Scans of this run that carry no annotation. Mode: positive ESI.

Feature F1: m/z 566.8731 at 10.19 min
564.595:11 310.300:5 309.319:2 294.856:4 284.289:4 282.273:6 227.945:3 226.945:100 226.872:2 200.943:3 184.881:2 158.959:64 90.974:26

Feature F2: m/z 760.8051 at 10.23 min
758.513:4 758.006:5 757.510:11 757.006:2 556.878:2 430.907:4 422.870:4 420.872:15 378.903:2 362.915:8 362.845:2 354.883:11 352.889:20 336.917:2 294.930:4 286.900:3 284.903:3 232.899:2 227.951:3 226.945:100 218.915:15 216.916:38 200.947:9 158.959:20 90.974:6

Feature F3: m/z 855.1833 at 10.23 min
855.185:100 853.563:1 582.860:2 514.876:3 448.791:1 446.894:3 446.799:1 420.876:2 394.877:1 388.841:1 378.905:7 378.821:1 362.917:2 356.059:1 352.886:2 336.913:1 320.861:1 310.922:5 252.864:1 242.937:1 226.946:12 218.912:2 216.916:3 200.945:6 174.946:2 158.960:4 90.973:2 80.946:1

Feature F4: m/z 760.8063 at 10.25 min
759.019:4 758.511:4 758.015:6 757.518:19 757.010:9 446.891:2 430.903:5 422.866:5 420.871:19 378.902:3 362.921:5 354.886:8 352.889:23 294.931:6 284.898:4 227.949:3 226.945:100 219.918:3 218.915:15 216.916:48 200.945:14 190.914:2 158.959:19 90.974:9

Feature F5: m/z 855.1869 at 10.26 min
855.190:100 853.541:4 582.869:9 514.874:13 446.890:17 446.807:5 420.877:8 412.848:4 378.905:28 362.923:9 352.884:8 336.917:14 310.918:28 242.932:11 226.946:52 218.915:8 216.917:15 200.947:19 174.950:10 158.959:16 90.974:5

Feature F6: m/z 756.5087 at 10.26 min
756.510:89 472.899:4 430.902:4 420.872:21 404.909:5 362.910:9 354.887:3 352.894:21 336.912:3 294.930:3 284.910:5 226.945:100 218.913:17 216.917:51 200.946:10 158.959:20 90.974:6 80.946:6

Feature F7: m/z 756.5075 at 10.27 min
756.510:100 753.464:4 712.372:4 488.857:5 420.878:9 410.857:4 362.917:15 352.888:27 336.913:4 326.895:4 294.932:5 284.907:5 242.935:4 228.948:5 227.952:4 226.945:90 218.913:18 216.916:63 200.949:20 174.947:5 158.960:29 90.974:12

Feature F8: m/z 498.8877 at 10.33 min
496.311:4 227.947:3 226.945:71 184.882:4 158.959:100 107.963:3 90.973:50

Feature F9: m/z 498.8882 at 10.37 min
497.338:2 226.945:71 184.885:6 159.965:6 158.959:100 90.973:47

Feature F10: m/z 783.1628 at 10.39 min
783.163:100 781.159:6 514.873:3 446.890:4 430.899:3 378.905:8 326.885:3 311.923:3 310.920:6 294.938:4 243.939:3 242.932:11 226.945:30 218.914:7 217.096:3 216.917:23 200.946:6 175.034:3 158.960:8 140.062:3 90.974:5

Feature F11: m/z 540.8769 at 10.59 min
538.265:2 336.916:5 312.292:4 311.290:11 284.289:8 283.255:6 282.271:4 256.258:13 252.863:3 226.948:7 218.916:2 216.916:4 201.948:4 200.947:100 158.959:6 132.958:2 90.975:5 88.072:3 82.940:3 64.977:2

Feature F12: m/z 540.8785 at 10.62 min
538.517:2 538.320:2 336.920:4 312.290:4 311.288:13 284.288:5 283.258:5 282.274:3 281.294:3 256.258:9 226.948:4 218.915:3 216.918:5 200.947:100 184.881:4 158.960:9 90.974:3 80.946:3 64.975:6

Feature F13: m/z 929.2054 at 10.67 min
929.202:100 556.833:4 548.820:3 522.814:2 520.829:4 462.856:3 456.838:3 430.901:4 422.868:4 420.877:12 400.811:3 396.892:3 394.876:6 362.921:9 354.887:4 352.888:13 336.921:7 326.889:3 320.861:3 294.927:3 226.945:70 218.916:9 216.916:14 200.946:10 158.959:21 90.975:7

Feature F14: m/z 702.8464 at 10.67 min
430.903:4 362.917:15 294.930:6 227.948:4 226.946:100 216.919:4 200.947:8 158.960:23 90.975:13

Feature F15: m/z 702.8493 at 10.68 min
430.903:6 362.918:11 294.933:6 227.948:3 226.946:100 216.921:4 200.947:4 158.960:32 90.973:9

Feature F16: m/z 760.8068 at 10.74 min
757.534:3 490.857:3 488.872:3 430.905:4 422.873:4 420.877:13 362.916:10 354.889:11 352.888:21 336.924:2 294.935:8 286.900:2 284.905:2 227.951:4 226.946:100 218.915:19 216.917:56 200.947:10 158.959:24 90.973:8

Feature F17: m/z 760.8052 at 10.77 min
757.512:3 490.860:2 430.906:8 422.871:7 420.876:14 368.881:2 362.919:21 354.890:6 353.893:2 352.890:20 336.913:3 294.933:6 284.903:4 227.950:4 226.946:100 218.914:14 216.918:44 200.947:8 158.960:22 90.974:8

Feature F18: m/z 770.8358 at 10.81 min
498.893:4 430.903:12 362.918:21 336.918:3 294.933:4 227.948:5 226.946:100 216.917:10 200.947:9 158.959:19 90.975:6

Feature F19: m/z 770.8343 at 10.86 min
498.890:4 430.905:11 362.917:23 294.933:8 228.954:2 227.951:4 226.946:100 218.916:2 216.916:5 200.948:3 158.959:21 90.974:6

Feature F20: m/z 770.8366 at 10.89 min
498.889:3 430.904:11 368.880:2 363.923:2 362.919:29 294.932:10 227.948:3 226.946:100 216.918:4 200.948:6 158.961:22 90.975:5

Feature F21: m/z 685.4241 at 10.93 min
685.423:100 683.523:2 683.423:2 412.847:3 352.892:5 344.855:2 336.924:2 294.931:2 284.904:2 276.875:3 274.878:2 227.945:2 226.946:32 218.916:13 216.918:36 208.887:3 200.947:7 158.959:11 90.976:2

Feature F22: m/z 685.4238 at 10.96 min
685.423:100 226.947:2 218.916:1 216.918:2 158.960:1

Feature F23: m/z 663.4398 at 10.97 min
663.437:20 609.383:5 608.382:16 607.379:39 553.327:4 552.326:27 551.319:67 497.266:9 496.259:34 495.256:100 440.198:10 439.197:36 384.138:2 383.138:9 327.071:2 311.290:5 226.947:11 216.917:3 200.947:8 158.961:9

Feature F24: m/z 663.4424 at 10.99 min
663.438:19 608.383:16 607.387:29 553.334:3 552.324:13 551.319:55 497.258:3 496.263:36 495.259:100 440.198:9 439.197:35 388.842:2 384.134:2 383.133:7 363.161:3 326.891:4 312.292:3 311.290:7 226.946:35 218.912:3 216.919:4 200.947:15 158.960:20 136.057:3 90.975:6

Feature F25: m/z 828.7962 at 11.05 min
626.833:2 624.830:3 558.847:3 556.846:5 490.860:3 488.858:8 430.906:10 422.878:5 420.876:24 362.922:14 354.890:7 352.892:28 336.920:4 294.931:9 284.903:6 227.951:3 226.946:100 218.915:12 216.917:43 200.949:3 158.961:16 90.974:6

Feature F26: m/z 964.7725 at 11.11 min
760.824:4 692.823:11 624.839:13 558.854:4 556.849:19 498.892:8 490.859:10 489.880:4 488.860:18 431.910:5 430.908:19 422.877:23 421.896:6 420.878:62 404.904:7 362.920:40 354.889:9 352.889:36 336.927:6 294.932:12 284.905:5 226.946:100 218.914:15 216.919:33 200.948:14 158.960:31 90.974:8

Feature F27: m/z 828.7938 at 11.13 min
556.853:5 490.862:3 488.867:8 430.907:10 422.873:10 420.877:27 362.918:13 354.890:8 352.892:32 336.923:3 294.933:7 284.906:7 227.950:4 226.947:100 218.916:13 216.918:45 200.947:3 158.961:18 90.974:8

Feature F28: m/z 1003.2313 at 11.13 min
1003.224:60 598.836:6 566.884:6 556.839:7 530.852:8 498.887:8 488.868:7 462.862:8 430.904:33 422.872:4 410.854:4 404.915:6 404.813:4 396.885:6 394.883:11 362.919:41 359.013:4 352.891:6 336.920:7 294.929:10 227.949:6 226.947:100 218.913:5 216.918:10 200.946:16 158.960:40 90.974:11

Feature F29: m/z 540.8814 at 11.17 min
538.245:4 336.917:5 312.292:5 311.293:12 284.288:3 283.258:9 256.258:11 226.946:11 200.948:100 158.961:14 90.976:7 80.945:5 64.976:9

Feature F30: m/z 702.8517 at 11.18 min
430.905:5 362.919:14 294.933:5 228.951:2 227.951:4 226.947:100 216.918:3 200.952:2 158.961:23 90.975:6

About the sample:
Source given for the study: Marine Sediment
Acquired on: impact
Sample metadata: method: C18 RP-UHPLC, positive mode, Bruker maXis Impact; extract: 50% methanol; material: marine reef sediment
Title: SEED Sediment Samples Dec 2018
MassIVE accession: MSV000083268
